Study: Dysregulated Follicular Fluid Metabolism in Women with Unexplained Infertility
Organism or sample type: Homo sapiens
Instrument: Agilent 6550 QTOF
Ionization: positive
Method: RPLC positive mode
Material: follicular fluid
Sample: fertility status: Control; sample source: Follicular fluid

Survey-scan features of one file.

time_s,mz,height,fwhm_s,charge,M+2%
645,582.5834,1.4e4,16,1,-
645,678.4975,1.3e4,12,1,-
645,572.4805,1.1e4,12,1,-
645,721.5705,9.6e3,19,-,-
645,608.4566,9.1e3,19,-,-
645,736.5804,6.4e3,15,-,-
645,124.9979,6.4e3,16,-,-
645,813.6717,6.0e3,24,1,-
645,554.5410,5.3e3,19,-,-
645,928.6795,5.0e3,16,-,-
645,629.4517,4.5e3,16,-,-
645,737.5685,4.0e3,16,-,-
645,787.6524,3.9e3,16,-,-
645,681.4801,3.9e3,12,-,-
645,972.7062,2.9e3,12,-,-
645,370.2876,2.3e3,12,-,-
648,798.5547,1.3e4,16,1,-
648,685.5537,6.7e3,15,1,-
648,575.4931,6.6e3,18,-,-
648,824.6332,6.4e3,18,1,-
648,599.4931,6.0e3,15,1,-
648,868.6603,4.9e3,12,-,-
648,800.5684,4.9e3,18,1,78
648,773.5441,4.5e3,12,-,-
648,371.2591,4.4e3,15,-,-
648,592.5558,3.0e3,12,-,-
648,912.6852,3.0e3,15,-,-
648,803.5881,3.0e3,18,-,-
648,822.5541,2.8e3,12,-,-
648,400.2802,2.5e3,12,-,-
648,812.6582,2.5e3,18,-,-
651,776.5638,1.4e4,26,1,-
651,707.5310,1.2e4,18,-,-
651,778.5306,1.0e4,12,1,-
651,781.6079,7.9e3,22,-,-
651,685.4263,4.5e3,13,-,-
651,601.5101,4.0e3,16,-,-
651,779.5919,3.7e3,12,-,-
651,764.6128,3.3e3,16,1,-
651,623.4952,3.2e3,12,-,-
651,852.6647,2.7e3,13,-,-
651,896.6907,1.9e3,13,-,-
651,804.6510,1.7e3,13,-,-
655,694.4864,1.3e4,16,1,-
655,805.6076,6.1e3,20,-,-
655,755.5893,5.9e3,20,-,-
655,610.6148,4.0e3,13,-,-
655,854.5611,2.2e3,17,-,-
655,750.0350,1.6e3,10,-,-
657,828.5407,5.9e3,22,1,-
657,398.7570,1.6e3,19,2,-
657,614.5632,7.9e2,19,-,-
661,551.4954,3.1e3,15,1,-
661,299.2323,1.9e3,19,-,-
661,339.2842,1.2e3,15,-,-
661,281.2222,7.6e2,17,-,-
661,790.0356,5.7e2,24,1,-
661,604.5948,5.6e2,17,-,-
670,790.5627,4.6e3,21,1,-
670,622.6048,3.1e3,24,1,-
670,579.5257,3.0e3,20,-,-
670,552.4244,1.3e3,27,1,-
674,792.5786,1.6e4,54,1,-
674,733.6045,6.0e3,54,-,-
674,647.4493,5.4e3,21,1,11
674,341.3002,6.2e2,32,-,-
674,642.5941,3.9e2,28,-,-
678,773.5796,1.1e4,25,-,-
681,607.5564,1.4e3,27,1,-
681,522.5894,1.0e3,20,-,-
686,816.5786,2.2e3,29,-,-
686,628.4291,4.3e2,23,-,-
690,550.6211,1.9e3,16,-,-
690,661.5454,5.0e2,23,-,-
693,832.5729,1.4e4,64,1,-
693,723.7241,5.5e3,16,-,-
693,858.5871,2.4e3,34,1,-
693,856.5718,2.2e3,30,-,-
693,844.6085,1.7e3,27,-,-
693,863.5537,5.9e2,19,-,-
693,570.4494,5.0e2,16,-,-
697,720.5798,1.3e4,36,1,13
697,627.5260,1.2e4,33,1,24
697,818.5948,9.3e3,42,1,-
697,862.6204,3.4e3,28,1,-
697,860.6027,3.3e3,33,-,-
697,887.5527,2.9e3,31,-,-
697,932.6081,1.6e3,19,-,-
702,751.7537,9.4e3,18,1,-
702,864.6366,6.4e3,30,1,-
702,781.6060,6.3e3,72,-,-
702,846.6248,5.8e3,28,1,-
702,750.7237,4.5e3,15,-,-
702,740.6657,1.7e3,12,-,-
705,833.6400,1.6e4,49,-,-
705,874.6571,1.3e4,40,1,-
705,645.5513,1.3e4,14,1,-
705,844.7272,1.3e4,17,1,-
705,778.7542,9.1e3,14,-,-
705,808.7270,8.7e3,12,1,-
705,716.6240,8.5e3,14,1,-
705,779.7793,8.1e3,19,1,-
705,866.6530,6.1e3,49,1,-
705,365.3149,6.1e3,21,1,-
705,669.5493,6.0e3,17,1,-
705,912.8596,5.9e3,20,1,-
705,776.6351,5.3e3,27,-,-
705,795.7150,5.0e3,14,-,-
705,792.6944,4.7e3,19,-,-
705,797.7301,4.3e3,12,-,-
705,364.0505,4.3e3,37,-,-
705,872.6401,4.2e3,36,1,-
705,910.8459,3.9e3,17,-,-
705,818.6425,3.7e3,15,-,-
705,768.6966,3.7e3,14,-,-
705,806.7079,3.7e3,14,-,-
705,714.6083,3.6e3,29,1,-
705,664.5826,3.5e3,125,-,-
705,856.6320,3.4e3,30,1,-
705,795.7798,3.0e3,27,-,-
705,868.7264,2.8e3,15,-,-
705,777.6249,2.0e3,15,-,-
705,867.8191,1.9e3,14,-,-
705,630.6090,1.9e3,17,-,-
705,909.5343,1.7e3,22,-,-
708,836.7581,1.5e4,18,1,-
708,647.5665,1.1e4,20,1,-
708,834.7430,1.1e4,15,1,-
708,692.6231,1.1e4,54,1,-
708,704.6224,9.0e3,46,1,-
708,742.6391,8.4e3,65,1,-
708,831.6955,8.3e3,97,1,-
708,806.7862,7.5e3,12,-,-
708,842.6515,6.6e3,51,1,-
708,894.8445,6.5e3,32,1,-
708,807.8075,5.7e3,15,-,-
708,920.8159,4.6e3,12,1,-
708,894.7404,4.4e3,18,1,-
708,944.8144,4.3e3,9,-,-
708,523.4646,3.8e3,15,-,-
708,573.4797,3.5e3,13,-,-
708,259.2378,2.8e3,22,-,-
708,632.6243,2.7e3,22,-,-
708,547.4632,2.2e3,12,-,-
708,823.8073,2.2e3,23,-,-
708,128.0596,2.2e3,38,-,-
708,305.2428,1.9e3,14,-,-
708,915.8775,1.9e3,12,-,-
712,824.7572,1.6e4,22,1,15
712,860.7596,1.4e4,18,1,-
712,948.7894,1.2e4,24,1,-
712,599.4945,8.2e3,18,1,-
712,549.4800,7.6e3,18,1,-
712,838.7730,6.7e3,25,1,-
712,161.1296,6.5e3,31,-,-
712,105.0680,6.5e3,52,-,-
712,920.7579,6.1e3,18,1,-
712,910.7727,6.0e3,27,1,-
712,243.2067,5.3e3,31,-,-
712,840.6850,5.2e3,65,-,-
712,147.1143,5.2e3,31,-,-
712,649.5814,4.8e3,24,1,-
712,115.0521,4.4e3,71,-,-
712,257.2219,4.4e3,27,-,-
712,175.1449,4.2e3,31,-,-
712,946.8290,4.0e3,15,1,-
712,215.1759,3.3e3,24,-,-
712,946.7732,3.1e3,18,-,-
712,805.6763,3.0e3,87,-,-
712,149.1298,2.9e3,22,-,-
712,203.1759,2.7e3,22,-,-
712,273.2530,2.4e3,16,-,-
712,133.0988,2.3e3,16,-,-
712,201.1602,2.3e3,16,-,-
712,233.2225,1.9e3,13,-,-
714,857.7446,1.6e4,18,1,-
714,912.7889,1.5e4,22,1,-
714,551.4951,1.2e4,19,1,-
714,135.1143,3.4e3,24,-,-
714,287.2685,3.1e3,19,-,-
714,936.7916,2.9e3,18,1,-
714,189.1607,2.6e3,24,-,-
714,229.1913,2.5e3,19,-,-
718,834.6371,7.4e3,28,-,-
718,976.8184,5.1e3,25,1,-
718,938.8031,4.1e3,28,1,-
718,974.8027,3.8e3,21,1,-
718,397.3764,2.4e3,15,-,-
720,907.7576,1.4e4,21,-,-
720,336.1103,1.1e4,62,1,-
720,908.7447,9.4e3,46,-,-
720,978.8327,7.0e3,21,1,-
720,942.8319,6.1e3,21,1,-
720,940.8170,5.7e3,21,1,-
724,958.8643,1.0e4,21,1,-
724,980.8485,5.9e3,19,1,-
724,944.8479,5.1e3,22,1,61
724,868.6661,2.6e3,73,-,-
726,904.7054,1.6e4,40,-,-
726,680.6242,1.1e4,47,1,-
726,804.6820,8.9e3,71,-,-
726,821.6354,7.9e3,52,-,-
726,960.8799,5.4e3,18,1,-
726,962.8945,2.8e3,12,-,-
730,901.6740,3.6e3,25,-,-
733,720.6499,1.4e4,59,1,-
733,426.3510,3.4e3,140,-,-
733,844.6658,3.2e3,78,-,-
733,894.6828,3.1e3,68,1,-
733,370.2895,2.6e3,227,-,-
733,383.3249,2.0e3,32,-,-
736,637.2964,1.4e4,73,1,-
736,906.7192,1.3e4,57,-,-
736,282.2749,1.1e4,282,1,-
736,870.6833,6.8e3,69,1,-
736,833.6987,3.7e3,86,-,-
736,909.7390,2.8e3,61,-,-
736,866.6823,2.6e3,35,-,-
736,744.6489,2.6e3,56,-,-
736,898.6445,2.5e3,86,-,-
736,301.1378,2.2e3,297,-,-
736,684.6051,2.1e3,271,-,-
739,484.4651,8.8e3,93,1,-
739,905.7101,8.2e3,41,-,-
739,841.7025,7.9e3,83,1,-
739,663.4448,6.6e3,303,-,-
739,560.4630,5.0e3,66,1,-
739,400.3355,3.1e3,123,-,-
739,456.4340,3.1e3,103,-,-
739,308.2899,2.5e3,41,-,-
739,896.6956,2.5e3,60,-,-
739,424.3399,2.4e3,102,-,-
739,314.2274,2.3e3,62,-,-
739,656.5731,2.2e3,271,-,-
742,882.7159,7.2e3,55,1,-
742,462.2914,5.7e3,40,1,-
742,486.2595,3.3e3,175,-,-
742,576.3237,3.3e3,84,-,-
742,387.1758,2.9e3,108,-,-
742,530.3403,2.8e3,279,-,-
742,413.2959,2.0e3,16,-,-
742,566.4676,1.7e3,32,-,-
742,428.3103,1.7e3,41,-,-
745,856.7035,1.5e4,73,1,-
745,893.6123,6.5e3,67,1,-
745,907.7224,6.1e3,54,-,-
745,317.2406,5.9e3,70,-,-
745,429.3663,5.4e3,67,-,-
745,647.4497,4.6e3,99,1,-
745,668.3384,4.6e3,77,-,-
745,843.7163,4.4e3,94,-,-
745,867.5954,3.9e3,71,1,-
745,622.6059,3.4e3,106,-,-
745,881.6112,3.3e3,64,1,49
745,614.5618,3.1e3,100,-,-
745,670.6238,3.0e3,107,-,-
745,246.2387,2.9e3,291,-,-
745,568.4532,2.5e3,37,-,-
745,534.2833,2.3e3,68,-,-
745,531.3987,2.2e3,61,-,-
745,397.3039,2.1e3,31,-,-
745,638.5271,2.0e3,13,-,-
749,895.6261,9.4e3,71,1,-
749,119.0838,9.4e3,148,-,-
749,312.1550,7.4e3,76,-,-
749,642.5916,6.0e3,107,1,-
749,594.5911,5.9e3,282,-,-
749,640.5749,4.6e3,115,1,-
749,430.3741,4.3e3,118,-,-
749,446.2484,3.5e3,171,-,-
749,710.5085,3.1e3,277,-,-
749,368.4191,2.6e3,213,-,-
749,764.5807,1.8e3,25,-,-
749,873.6342,1.8e3,54,-,-
749,485.4934,1.8e3,44,-,-
752,366.0664,1.1e4,228,-,-
752,385.0797,6.4e3,176,-,-
752,536.4295,5.3e3,71,1,-
752,135.0449,4.6e3,66,-,-
752,872.6955,3.1e3,71,-,-
752,194.1143,2.2e3,16,-,-
752,624.5454,2.1e3,90,-,-
752,386.0760,2.0e3,90,-,-
752,654.3227,1.8e3,41,-,-
754,696.3693,5.9e3,145,-,-
754,640.5425,5.7e3,170,1,-
754,642.5571,5.0e3,149,-,-
754,302.3005,4.7e3,193,-,-
754,592.4531,3.6e3,104,-,-
754,638.5604,3.4e3,96,-,-
754,360.3090,3.3e3,139,-,-
754,412.2796,3.3e3,110,-,-
754,304.2951,3.1e3,279,-,-
754,431.3776,3.0e3,151,-,-
754,622.5312,2.5e3,120,-,-
754,559.5087,2.5e3,271,-,-
754,726.5486,2.4e3,286,-,-
754,898.7127,2.1e3,55,-,-
758,432.2320,1.5e4,141,-,-
758,897.6283,3.8e3,68,-,-
758,587.5393,2.3e3,253,-,-
758,330.3312,2.2e3,144,-,-
758,955.5917,2.1e3,56,-,-
758,440.4026,1.8e3,38,-,-
761,951.5683,2.3e3,66,-,-
761,752.5492,1.9e3,41,-,-
764,354.0665,4.7e3,151,-,-
764,643.5600,2.2e3,111,-,-
764,859.7213,2.2e3,69,-,-
764,552.4237,2.1e3,39,-,-
764,398.3194,1.6e3,36,-,-
764,719.5684,1.5e3,26,-,-
767,200.0342,1.4e4,180,-,-
767,790.5628,3.2e3,76,-,-
767,953.5813,3.0e3,90,-,-
767,829.5442,2.3e3,236,-,-
767,152.0670,2.1e3,250,-,-
767,750.5322,1.7e3,48,-,-
770,868.5336,2.2e3,253,-,-
770,638.5265,1.9e3,105,-,-
774,858.7170,4.6e3,88,-,-
774,840.5070,4.0e3,242,-,-
774,367.0694,2.2e3,253,-,-
777,725.5465,4.7e3,294,-,-
777,554.4539,2.1e3,244,-,-
777,884.7320,1.6e3,36,-,-
777,957.6166,1.6e3,26,-,-
780,400.0713,7.6e3,161,-,-
780,123.0786,4.8e3,260,-,-
780,866.5285,4.2e3,248,-,-
783,433.2354,4.0e3,146,-,-
783,328.2273,3.3e3,41,-,-
783,328.2062,2.1e3,55,-,-
790,324.2115,4.5e3,259,-,-
794,328.2220,3.0e3,17,-,-
794,763.3885,2.8e3,156,-,-
794,697.3726,2.6e3,168,-,-
794,135.0780,1.6e3,27,-,-
797,540.4349,3.6e3,293,-,-
801,764.5786,1.7e3,32,-,-
804,138.0524,6.1e3,176,-,-
804,474.2785,4.5e3,259,-,-
808,607.2542,4.5e3,275,-,-
811,764.5887,1.8e3,55,-,-
811,909.5370,1.3e3,36,-,-
819,862.5013,3.3e3,253,-,-
822,274.2122,2.2e3,236,-,-
822,672.5185,1.4e3,44,-,-
826,292.2080,1.6e3,33,-,-
826,398.3200,1.4e3,38,-,-
830,839.5023,2.8e3,243,-,-
830,781.6050,2.0e3,30,-,-
830,598.4802,1.7e3,184,-,-
834,465.3700,5.3e3,266,-,-
834,312.2309,3.3e3,271,-,-
834,299.2040,2.3e3,265,-,-
834,338.2203,2.0e3,215,-,-
834,841.5101,1.7e3,192,-,-
834,279.2015,1.7e3,47,-,-
837,546.3908,3.6e3,265,-,-
837,524.4439,2.1e3,169,-,-
837,628.4906,1.7e3,179,-,-
841,344.2024,1.9e3,85,-,-
841,658.5032,1.8e3,197,-,-
841,600.4599,1.8e3,180,-,-
841,898.4634,1.8e3,177,-,-
841,712.6364,1.3e3,37,-,-
844,534.2893,1.4e3,34,-,-
848,638.6468,1.0e4,253,-,-
848,372.2499,2.8e3,269,-,-
848,436.3924,2.7e3,275,-,-
848,480.4189,2.2e3,246,-,-
848,902.5059,1.9e3,150,-,-
853,114.0893,2.0e3,76,-,-
853,424.3444,1.6e3,45,-,-
853,892.5332,1.6e3,152,-,-
853,421.2573,1.5e3,180,-,-
853,193.1551,1.4e3,34,-,-
856,281.2904,5.1e3,271,-,-
856,774.5888,4.9e3,86,-,-
856,614.4749,2.3e3,260,-,-
856,576.2722,2.2e3,218,-,-
856,865.5147,1.5e3,127,-,-
860,316.2069,2.2e3,237,-,-
860,296.1827,1.3e3,34,-,-
863,804.5411,1.1e4,259,-,-
863,838.4991,5.2e3,253,-,-
863,790.5641,3.6e3,123,-,-
863,730.5310,2.9e3,237,-,-
863,896.4597,1.7e3,186,-,-
863,299.3012,1.6e3,146,-,-
867,202.1769,2.4e3,201,-,-
871,584.4677,2.7e3,275,-,-
871,867.5322,2.1e3,231,-,-
871,928.5248,1.8e3,181,-,-
871,236.1422,1.7e3,61,-,-
871,926.5024,1.6e3,150,-,-
871,429.3116,1.6e3,183,-,-
871,543.3175,1.6e3,136,-,-
875,584.5912,4.8e3,254,-,-
